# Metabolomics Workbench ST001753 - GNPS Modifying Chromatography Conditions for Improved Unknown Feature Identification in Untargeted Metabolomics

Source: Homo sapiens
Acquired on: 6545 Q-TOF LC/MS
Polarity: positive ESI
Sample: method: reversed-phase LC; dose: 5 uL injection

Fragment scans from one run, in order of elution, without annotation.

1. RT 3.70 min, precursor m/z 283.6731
150.0892,100%
207.0460,85%
127.0371,72%
97.1030,63%
251.0334,63%
227.9983,61%
107.0490,60%
177.0843,53%
265.9553,52%
223.0444,49%
225.0307,47%
126.1262,46%
195.1467,46%
266.0393,45%
236.0141,40%
201.1017,39%
74.0625,39%
237.1596,34%
58.9587,34%
215.1393,31%
125.0955,31%
51.9398,31%

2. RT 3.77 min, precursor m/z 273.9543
127.9951,100%
151.0380,94%
228.0690,88%
138.0571,80%
185.1539,74%
137.0623,50%
246.1443,39%
84.0435,35%
167.0810,31%
44.0479,22%
165.8743,13%
257.2159,13%
85.9677,13%
181.9062,9%
214.0917,8%
263.0240,6%
228.1250,4%

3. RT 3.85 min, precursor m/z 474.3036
327.1202,100%
474.3029,50%
249.0612,47%
328.1216,10%
244.1421,10%
227.0779,7%
375.2307,6%
227.1138,6%
344.0468,4%
329.2295,4%
345.1248,4%
410.0582,4%
218.9786,3%
456.1609,3%
252.1198,3%
231.1696,3%
245.1414,2%
340.2018,2%
367.0400,2%
86.0973,2%
201.1257,2%
358.0520,2%

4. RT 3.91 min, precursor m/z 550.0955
188.0701,100%
205.0994,72%
352.1168,55%
511.5844,41%
159.0917,38%
302.0220,33%
357.3978,27%
409.8328,23%
507.8810,18%
447.6850,14%
467.0126,7%
129.0595,6%
188.2193,4%

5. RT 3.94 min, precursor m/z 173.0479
124.9653,100%
82.9807,66%
84.9941,57%
56.9656,50%
68.9655,46%
61.0106,44%
106.9533,43%
44.0145,36%
171.0315,36%
54.9858,35%
87.0989,33%
171.0517,30%
65.9645,27%
128.9417,24%
84.0415,21%
144.9948,20%
157.9932,19%
84.9387,19%
82.9587,17%
88.9506,15%
154.9755,11%
132.0432,11%

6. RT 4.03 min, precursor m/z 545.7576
545.7532,100%
536.7401,17%
515.7430,12%
340.6512,9%
386.1746,8%
537.2379,8%
516.7547,8%
403.2035,8%
493.2349,7%
417.3602,7%
476.2087,6%
537.7457,6%
459.1893,6%
251.0212,5%
516.2410,5%
483.1660,4%
458.6893,4%
180.0761,4%
363.1849,4%
238.0739,3%
501.2756,3%
499.7112,3%

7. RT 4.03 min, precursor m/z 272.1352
70.0641,100%
242.8510,89%
58.0730,77%
157.0751,74%
116.0691,67%
255.1001,56%
81.0322,54%
174.9128,51%
157.8897,50%
164.8713,46%
182.8583,42%
168.8658,42%
112.0871,40%
196.0679,38%
243.0440,33%
255.8759,31%
244.8442,27%
143.0767,26%
241.0239,23%
198.9225,20%
226.1552,16%
196.9167,11%

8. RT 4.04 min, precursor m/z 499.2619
499.2572,100%
160.0775,45%
414.1646,36%
402.1922,34%
129.0981,32%
213.1210,28%
60.0790,27%
186.0961,26%
228.1323,22%
482.2411,17%
226.1311,14%
171.9440,9%
480.9885,7%
272.1282,7%
355.1253,5%
129.1209,4%
414.2249,2%
479.2207,2%

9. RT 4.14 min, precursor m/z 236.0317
84.0438,100%
177.1370,80%
56.9435,56%
132.0760,55%
160.0594,49%
122.1029,43%
163.0605,42%
57.0527,37%
194.1243,35%
177.9643,21%
221.0480,18%
190.0148,18%
125.0951,3%

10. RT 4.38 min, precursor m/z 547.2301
547.2263,100%
347.6546,84%
374.8499,73%
466.8956,73%
482.8327,68%
414.0824,37%
466.2391,36%
442.0059,31%
529.5108,29%
287.0989,29%
212.0990,26%
435.1479,24%
502.4772,24%
487.2028,23%
321.0484,16%
399.0413,15%
467.1101,15%
177.0883,12%
482.8745,9%
487.4075,7%
460.9818,5%

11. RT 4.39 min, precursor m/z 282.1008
152.0369,100%
120.0794,66%
167.1026,23%
121.0832,22%
84.9567,20%
74.0214,17%
236.9430,17%
126.9556,17%
120.0418,13%
46.0287,12%
212.8838,11%
110.0680,11%
207.0225,3%
120.1234,2%

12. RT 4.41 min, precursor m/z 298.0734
112.0868,100%
71.0485,65%
138.9021,50%
226.1538,48%
169.9605,48%
130.1019,42%
204.0022,34%
70.0658,30%
136.0620,29%
170.0261,28%
193.1300,27%
164.8902,21%
84.0424,18%
161.8635,14%
134.9837,12%
84.0771,11%
185.9859,10%
146.0625,9%
71.0653,9%
177.0563,7%
112.1320,6%
169.9929,6%
